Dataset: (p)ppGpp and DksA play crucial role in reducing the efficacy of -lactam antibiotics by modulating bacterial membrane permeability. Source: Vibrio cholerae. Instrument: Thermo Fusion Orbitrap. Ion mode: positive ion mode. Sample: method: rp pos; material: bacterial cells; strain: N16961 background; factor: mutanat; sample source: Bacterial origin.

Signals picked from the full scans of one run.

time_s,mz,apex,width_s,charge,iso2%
164,105.0034,2.4e4,133,-,-
164,111.0234,2.2e4,200,-,-
164,224.0670,1.4e4,177,-,-
164,237.2213,1.3e4,314,-,-
164,79.0544,8.2e3,214,-,-
164,177.9924,6.4e3,21,-,-
164,336.5933,5.8e3,11,-,-
164,394.3471,5.2e3,50,-,-
164,449.1217,5.0e3,53,-,-
164,256.1601,4.3e3,16,-,-
164,137.1074,3.6e3,27,-,-
164,115.0503,3.1e3,30,-,-
166,120.9809,2.4e4,149,-,-
166,184.9693,8.2e3,53,-,-
166,153.0545,5.3e3,62,-,-
166,136.1203,5.1e3,80,-,-
166,142.1672,4.8e3,87,-,-
166,594.1583,4.1e3,58,-,-
166,146.9740,3.9e3,12,-,-
167,141.1275,3.0e4,291,-,-
167,101.0962,2.6e4,190,-,-
167,119.0856,1.3e4,186,-,-
167,255.2683,1.1e4,175,-,-
167,185.1649,8.2e3,12,-,-
167,383.1678,5.9e3,94,-,-
167,151.0088,4.3e3,18,-,-
167,97.0077,4.2e3,16,-,-
167,465.1280,4.1e3,34,-,-
167,101.0234,3.9e3,23,-,-
167,213.9227,3.2e3,11,-,-
167,124.1203,2.9e3,28,-,-
169,225.0604,2.1e4,191,-,-
169,130.9652,1.7e4,12,-,-
169,133.1010,1.1e4,16,-,-
169,163.1118,9.7e3,202,-,-
169,100.0839,9.1e3,143,-,-
169,125.0026,8.5e3,108,-,-
169,86.1047,6.1e3,90,-,-
169,167.9716,6.1e3,112,-,-
169,258.2509,6.1e3,74,-,-
169,131.0704,4.8e3,117,-,-
169,680.1102,4.2e3,34,-,-
169,113.9638,3.3e3,16,-,-
171,176.0376,7.0e3,11,-,-
171,218.2196,6.1e3,195,-,-
171,112.0758,3.5e3,14,-,-
171,88.0394,3.3e3,16,-,-
171,300.0789,2.8e3,16,-,-
173,586.1187,1.0e4,27,-,-
173,201.1849,5.8e3,140,-,-
173,431.0682,5.4e3,138,-,-
173,418.3165,5.3e3,7,-,-
173,129.0545,4.8e3,12,-,-
173,118.0945,4.5e3,58,-,-
173,237.1835,4.4e3,39,-,-
173,143.9969,4.0e3,19,-,-
173,131.9505,3.8e3,23,-,-
174,135.0805,1.9e4,214,-,-
174,406.3528,1.4e4,7,-,-
174,154.0839,1.0e4,7,-,-
174,132.9983,8.5e3,151,-,-
174,651.1063,7.3e3,21,-,-
174,299.1004,6.3e3,11,-,-
174,179.1066,6.0e3,138,-,-
174,260.0959,5.6e3,12,-,-
174,546.0638,4.1e3,21,-,-
174,107.9506,3.9e3,27,-,-
174,323.0641,3.1e3,9,-,-
174,145.0860,3.0e3,25,-,-
174,83.0493,2.9e3,12,-,-
174,160.0968,2.7e3,18,-,-
176,113.0962,2.7e4,221,-,-
176,183.1014,9.5e3,19,-,-
176,253.2163,8.6e3,136,-,-
176,242.2196,4.8e3,16,-,-
176,257.2112,4.0e3,12,-,-
176,189.1122,3.3e3,25,-,-
178,300.0613,5.2e3,96,-,-
178,285.2426,4.3e3,44,-,-
178,142.1308,4.1e3,69,-,-
178,177.1274,3.9e3,28,-,-
178,306.2429,3.7e3,28,-,-
178,359.2104,3.5e3,14,-,-
178,635.1283,2.8e3,19,-,-
180,281.0745,1.9e4,14,-,-
180,84.0809,5.1e3,101,-,-
180,278.1833,4.9e3,167,-,-
180,145.0347,4.1e3,39,-,-
180,116.0165,4.0e3,12,-,-
182,135.1169,2.9e4,406,-,-
182,166.0723,9.0e3,7,-,-
182,161.0122,8.7e3,280,-,-
182,110.1046,7.3e3,241,-,-
182,212.0778,6.9e3,9,-,-
182,146.9376,5.3e3,66,-,-
182,112.0839,4.7e3,53,-,-
182,313.2140,4.4e3,23,-,-
182,229.1435,3.7e3,12,-,-
182,205.1223,3.1e3,27,-,-
183,130.9652,1.4e4,14,-,-
183,77.0599,1.0e4,165,-,-
183,225.1851,6.2e3,110,-,-
183,636.1448,6.2e3,23,-,-
183,334.0430,5.4e3,23,-,-
183,111.0554,4.7e3,12,-,-
183,139.1393,4.6e3,94,-,-
183,321.3193,3.4e3,7,-,-
185,637.1173,9.6e3,23,-,-
185,326.0569,8.9e3,12,-,-
185,270.0585,7.5e3,11,-,-
185,301.0587,4.3e3,50,-,-
185,161.9696,4.1e3,66,-,-
185,273.1672,3.7e3,14,-,-
187,171.1380,3.0e4,149,-,-
187,657.1237,1.0e4,14,-,-
187,183.1015,8.8e3,35,-,-
187,672.1792,4.3e3,12,-,-
187,520.1392,4.0e3,18,-,-
187,250.1883,3.4e3,21,-,-
187,186.1570,3.3e3,14,-,-
189,635.1415,3.0e4,23,-,-
189,248.0765,1.3e4,11,-,-
189,221.0845,6.8e3,170,-,-
189,166.9863,5.1e3,119,-,-
189,272.2666,4.5e3,32,-,-
189,207.2108,4.0e3,62,-,-
189,141.0660,3.4e3,11,-,-
189,252.1887,3.3e3,44,-,-
189,251.2370,2.9e3,18,-,-
189,320.2877,2.8e3,25,-,-
190,115.1118,2.5e4,182,-,-
190,227.9383,9.8e3,85,-,-
190,155.1341,4.0e3,37,-,-
190,159.1129,3.6e3,28,-,-
190,113.0190,3.2e3,39,-,-
190,143.0816,3.2e3,11,-,-
192,143.1431,2.0e4,165,-,-
192,220.0638,2.0e4,11,-,-
192,97.1013,1.9e4,202,-,-
192,159.1380,1.3e4,168,-,-
192,357.0670,8.3e3,92,-,-
192,115.0387,6.3e3,12,-,-
192,70.0653,4.8e3,11,-,-
192,256.1601,4.2e3,28,-,-
192,241.2527,4.2e3,58,-,-
192,302.1444,3.2e3,11,-,-
192,125.0710,3.1e3,19,-,-
194,141.1638,3.0e4,349,-,-
194,248.9674,9.0e3,113,-,-
194,213.2213,8.2e3,135,-,-
194,225.1484,4.4e3,27,-,-
194,206.1985,4.0e3,53,-,-
194,257.2112,3.9e3,12,-,-
194,81.0530,3.6e3,14,-,-
196,217.2162,3.0e4,296,-,-
196,199.2056,1.3e4,244,-,-
196,374.1032,9.8e3,32,-,-
196,189.0006,5.7e3,94,-,-
196,194.1621,5.6e3,82,-,-
196,203.1431,4.9e3,53,-,-
196,144.1101,4.6e3,50,-,-
196,117.1023,4.2e3,35,-,-
196,112.0839,3.8e3,14,-,-
198,157.1587,1.9e4,184,-,-
198,130.9653,1.9e4,97,-,-
198,115.0391,6.7e3,69,-,-
198,239.2370,6.2e3,190,-,-
198,255.1955,5.2e3,16,-,-
198,181.0711,5.2e3,21,-,-
198,158.0812,4.5e3,32,-,-
198,163.0390,4.2e3,16,-,-
198,113.0234,4.0e3,32,-,-
198,100.0395,3.8e3,34,-,-
198,91.0544,3.4e3,18,-,-
198,617.1964,3.3e3,41,-,-
199,224.0633,3.3e4,188,-,-
199,127.0503,1.6e4,9,-,-
199,215.2006,5.0e3,135,-,-
199,177.0071,4.9e3,73,-,-
199,176.9845,3.4e3,12,-,-
201,97.0649,1.5e4,459,-,-
201,167.1066,1.2e4,23,-,-
201,108.0809,8.9e3,216,-,-
201,199.1329,6.6e3,307,-,-
201,431.0859,4.9e3,78,-,-
201,128.1071,4.3e3,32,-,-
201,163.0754,3.7e3,18,-,-
201,152.0165,3.6e3,35,-,-
203,449.1133,1.9e4,255,-,-
203,169.1587,1.2e4,195,-,-
203,394.3470,5.6e3,94,-,-
203,304.1504,5.0e3,7,-,-
203,155.0703,4.5e3,66,-,-
203,95.0493,4.0e3,27,-,-
203,151.9746,3.8e3,39,-,-
203,116.0166,3.4e3,14,-,-
205,299.0793,1.8e4,170,-,-
205,141.0910,1.2e4,34,-,-
205,119.0704,5.0e3,112,-,-
205,286.2823,4.3e3,46,-,-
